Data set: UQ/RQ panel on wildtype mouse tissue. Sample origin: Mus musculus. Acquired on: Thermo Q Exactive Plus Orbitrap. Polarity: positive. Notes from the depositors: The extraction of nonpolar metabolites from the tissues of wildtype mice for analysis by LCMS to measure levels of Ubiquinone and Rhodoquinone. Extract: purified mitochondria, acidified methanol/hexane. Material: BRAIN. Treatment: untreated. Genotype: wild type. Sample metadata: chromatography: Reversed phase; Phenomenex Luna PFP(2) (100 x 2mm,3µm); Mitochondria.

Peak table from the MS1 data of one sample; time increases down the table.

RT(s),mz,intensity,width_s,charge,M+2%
243,679.485,5.8e4,16,-,-
243,731.577,5.1e4,12,-,-
244,938.449,3.6e4,6,1,-
244,671.500,3.4e4,11,-,-
244,750.542,3.2e4,9,-,-
244,855.581,2.6e4,5,-,-
244,710.490,2.3e4,9,-,-
245,623.959,4.1e4,9,-,-
245,667.472,3.7e4,10,-,-
245,805.617,3.5e4,9,-,-
245,750.531,3.5e4,5,-,-
245,686.542,7.5e4,6,-,-
245,741.541,2.5e4,6,-,-
245,952.584,2.2e4,10,-,-
246,689.512,6.4e4,9,-,-
246,612.183,3.6e4,175,-,-
246,672.209,2.7e4,2,-,-
246,861.648,2.6e4,4,-,-
246,711.498,2.3e4,7,2,-
246,613.176,2.3e4,5,-,-
246,878.648,2.2e4,7,-,-
246,645.482,6.2e4,7,-,-
246,731.569,5.2e4,4,-,-
246,841.532,4.2e4,4,-,-
246,892.676,2.9e4,17,1,-
247,610.618,1.0e5,6,-,-
247,601.441,8.1e4,2,2,-
247,723.520,7.4e4,15,-,-
247,660.485,7.0e4,17,-,-
247,964.725,6.0e4,7,-,-
247,694.525,5.1e4,7,-,-
247,692.514,3.9e4,4,-,-
247,645.966,3.4e4,8,-,-
247,604.379,3.1e4,4,-,-
247,622.441,2.7e4,3,-,-
247,795.466,2.6e4,4,-,-
247,624.460,2.6e4,6,-,-
247,962.716,2.2e4,9,-,-
248,658.505,8.6e4,18,-,-
248,600.469,7.9e4,29,-,-
248,645.475,6.7e4,5,-,-
248,674.489,4.9e4,8,-,-
248,846.621,3.6e4,11,-,-
248,879.490,3.3e4,5,-,-
248,754.539,3.2e4,7,1,-
248,906.553,8.8e4,3,-,-
248,878.497,6.9e4,7,1,-
248,659.496,5.8e4,13,-,-
248,623.448,5.2e4,11,-,-
248,652.535,4.2e4,4,-,-
248,650.486,3.7e4,7,-,-
248,842.599,3.4e4,4,-,-
248,659.986,2.5e4,12,-,-
249,796.618,6.3e4,4,1,-
249,611.624,4.3e4,9,-,-
249,890.663,3.3e4,9,-,-
249,827.587,2.3e4,7,-,-
250,688.519,1.1e5,22,-,-
250,635.475,8.9e4,7,-,-
250,614.480,8.5e4,18,-,-
250,920.700,7.1e4,18,1,-
250,767.563,7.1e4,4,-,-
250,687.547,6.2e4,7,-,-
250,854.585,5.1e4,15,-,-
250,670.516,4.9e4,7,-,-
250,740.557,4.3e4,6,-,-
250,696.523,4.1e4,9,-,-
250,608.475,3.9e4,10,-,-
250,965.736,3.1e4,6,-,-
250,779.596,3.0e4,6,-,-
250,917.670,2.6e4,9,-,-
250,700.552,9.7e4,9,-,-
250,612.506,9.5e4,18,1,-
250,832.633,8.3e4,9,1,-
250,707.025,8.2e4,12,1,22
250,606.471,8.1e4,10,2,-
250,776.586,8.0e4,9,-,-
250,906.534,7.6e4,2,-,-
250,659.489,6.1e4,12,-,-
250,635.989,5.5e4,11,-,-
250,637.471,5.3e4,10,2,-
250,602.463,4.9e4,5,-,-
250,907.550,4.9e4,6,-,-
250,654.516,4.5e4,4,-,-
250,918.700,4.4e4,4,-,-
250,803.595,4.2e4,4,-,-
250,802.592,4.1e4,4,-,-
250,841.659,3.4e4,6,-,-
250,847.625,3.2e4,8,-,-
250,897.681,2.9e4,4,-,-
250,969.696,2.9e4,6,-,-
250,638.657,2.5e4,12,-,-
250,988.722,2.5e4,7,-,-
250,930.646,2.4e4,6,-,-
250,957.718,2.4e4,5,-,-
250,675.485,2.4e4,4,-,-
250,666.546,2.3e4,4,-,-
250,659.980,2.3e4,5,-,-
250,624.554,2.3e4,3,-,-
250,905.684,2.2e4,4,-,-
251,780.580,1.1e5,12,2,-
251,656.534,8.2e4,9,-,-
251,616.465,7.1e4,21,-,-
251,876.667,7.1e4,9,1,-
251,615.464,7.1e4,10,-,-
251,694.029,5.8e4,14,2,-
251,665.009,5.8e4,12,-,-
251,684.568,5.7e4,10,-,-
251,649.492,5.1e4,11,-,-
251,936.556,3.8e4,3,-,-
251,615.956,3.3e4,11,-,-
251,697.517,2.9e4,9,-,-
251,881.288,2.6e4,12,-,-
251,801.586,2.5e4,2,-,-
251,702.531,9.4e4,13,-,-
251,619.458,8.4e4,10,2,-
251,867.640,6.3e4,3,2,-
251,703.520,5.8e4,9,-,-
251,723.045,5.6e4,14,-,-
251,840.644,5.4e4,7,-,-
251,810.109,5.2e4,14,1,-
251,844.620,5.0e4,7,1,-
251,779.584,4.4e4,7,-,-
251,839.127,4.2e4,12,-,-
251,682.490,4.1e4,14,-,-
251,828.603,2.8e4,4,-,-
251,911.653,2.5e4,5,-,-
252,709.494,9.0e4,28,-,-
252,817.470,8.3e4,7,1,-
252,838.653,7.1e4,2,-,-
252,774.581,6.5e4,5,-,-
252,752.068,6.1e4,14,-,-
252,643.525,6.1e4,19,-,-
252,626.487,4.4e4,7,-,-
252,713.443,2.7e4,9,-,-
252,737.047,2.5e4,10,-,-
252,751.065,2.3e4,11,-,-
252,898.616,2.3e4,6,-,-
252,905.528,2.3e4,6,-,-
253,698.528,5.1e4,12,1,-
253,630.467,2.8e4,16,-,-
253,605.473,2.4e4,6,-,-
253,753.614,5.2e4,4,-,-
254,794.087,7.3e4,12,-,-
254,860.670,6.6e4,9,-,-
254,611.613,2.8e4,8,-,-
254,766.070,2.4e4,12,-,-
254,722.521,8.7e4,4,-,-
254,693.543,7.5e4,9,-,-
254,617.469,4.0e4,14,-,-
254,803.592,3.7e4,2,-,-
254,604.605,3.6e4,14,-,-
254,815.567,3.3e4,5,-,-
254,916.682,2.9e4,4,-,-
254,618.477,2.7e4,4,-,-
254,949.704,2.3e4,10,-,-
255,838.632,8.7e4,6,-,-
255,678.003,7.6e4,12,1,-
255,776.574,6.1e4,7,-,-
255,925.658,4.8e4,6,-,-
255,956.733,4.0e4,17,1,-
255,903.676,3.7e4,7,-,-
255,852.107,3.7e4,6,-,-
255,757.587,3.6e4,7,-,-
255,653.554,2.7e4,4,-,-
255,988.698,2.6e4,4,-,-
255,693.024,2.2e4,10,-,-
256,764.561,1.1e5,10,2,-
256,837.608,9.0e4,7,-,-
256,700.541,8.9e4,4,-,-
256,702.540,8.6e4,5,-,-
256,744.582,7.8e4,11,-,-
256,811.599,7.7e4,7,-,-
256,736.044,7.7e4,14,2,-
256,823.103,7.1e4,11,-,-
256,924.640,6.7e4,7,-,-
256,610.500,6.6e4,16,1,-
256,904.702,6.4e4,9,-,-
256,654.556,6.4e4,6,-,-
256,814.631,6.0e4,4,-,-
256,721.569,5.9e4,4,-,-
256,867.666,5.9e4,6,-,-
256,618.589,5.4e4,4,-,-
256,704.512,5.2e4,4,-,-
256,888.649,5.0e4,7,-,-
256,615.485,4.9e4,5,-,-
256,908.672,4.8e4,7,-,-
256,733.556,4.6e4,21,-,-
256,884.689,4.4e4,10,1,-
256,669.406,4.1e4,10,-,-
256,968.673,3.8e4,12,-,-
256,970.699,3.6e4,7,1,-
256,699.537,3.4e4,4,-,-
256,741.562,3.4e4,8,-,-
256,894.695,3.3e4,9,-,-
256,861.672,3.3e4,4,-,-
256,874.627,3.2e4,4,-,-
256,865.526,2.9e4,2,-,-
256,926.175,2.5e4,12,-,-
256,880.633,9.0e4,10,1,-
